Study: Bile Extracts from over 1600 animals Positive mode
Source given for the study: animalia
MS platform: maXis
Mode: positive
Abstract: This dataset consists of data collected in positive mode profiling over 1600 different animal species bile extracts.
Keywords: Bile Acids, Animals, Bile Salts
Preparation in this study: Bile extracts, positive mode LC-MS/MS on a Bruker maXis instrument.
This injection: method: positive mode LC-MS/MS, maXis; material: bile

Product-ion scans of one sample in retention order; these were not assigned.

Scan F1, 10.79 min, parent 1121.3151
strong (>30%): 1121.3210 1119.3203
medium (5-30%): 1119.2139 355.0734 371.0876 429.0892 1119.1310 361.0177 373.0772 357.0630 431.0900 416.0375 430.0858 300.0706

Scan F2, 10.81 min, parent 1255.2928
strong (>30%): 1119.3141 1121.3125 1120.3137 1122.3179
medium (5-30%): 1123.3240 1119.2214 1121.1866 1124.3132 1121.1102 1124.2815 623.1488 1123.2125 541.1180 226.9552

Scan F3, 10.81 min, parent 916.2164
strong (>30%): 913.2127 914.2122 912.2180
medium (5-30%): 916.2147 913.0504

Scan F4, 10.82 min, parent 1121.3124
strong (>30%): 1119.3224 1121.3131
medium (5-30%): 356.0674 373.0891 299.0704 358.0652 361.0138 355.0655 226.9466 431.0785 432.0726 445.1166 374.0812 354.9667

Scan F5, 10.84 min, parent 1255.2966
strong (>30%): 1120.3157 1121.3131 1119.3228 1122.3217
medium (5-30%): 1123.3225 1120.1930 1120.1362 1121.1473 1124.3247 1122.1392
weak (<5%): 1121.9885 624.1418 1119.0314 549.0926

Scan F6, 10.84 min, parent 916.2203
strong (>30%): 913.2179 914.2139 912.2190
medium (5-30%): 916.2181

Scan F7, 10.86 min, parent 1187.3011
strong (>30%): 1120.3124 541.1198 1119.3036 1121.3022 623.1567 1122.3060 542.1159 543.1204 467.1019 624.1587 615.1418
medium (5-30%): 625.1467 1123.3047 549.1385

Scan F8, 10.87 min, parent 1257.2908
strong (>30%): 1120.3099 1119.3191 1121.3129 1122.3163 1123.2977
medium (5-30%): 1119.1904 1120.2108 1124.3156 1124.2596 1123.1909 1119.0931 1121.8716 624.1641 1122.1545

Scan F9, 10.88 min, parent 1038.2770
strong (>30%): 239.0929 355.0687 299.0593 359.0274
medium (5-30%): 225.0422 240.0932 356.0663 300.0585 429.0849 167.0524 373.0796 415.0306 360.0283 285.0076

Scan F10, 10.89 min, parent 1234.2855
strong (>30%): 541.1191 1167.2937 1166.2922 1165.3051 669.1427 1168.2961 542.1201
medium (5-30%): 299.0542 670.1338 467.0997 615.1389 595.1354 543.1172 616.1331

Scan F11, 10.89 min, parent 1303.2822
strong (>30%): 1166.2948 1165.2932 1168.2999 1167.3000 1169.2705
medium (5-30%): 1166.1848 1170.2926 1169.1803 541.1280 1168.1606 1171.2358 669.1528 1167.1219 1168.0798

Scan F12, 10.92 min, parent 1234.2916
strong (>30%): 1167.3049 541.1175 1166.3054 1165.2950 669.1479 542.1185 467.0962 1168.2992 670.1506 1169.3009 543.1165
medium (5-30%): 671.1428 615.1349 299.0565
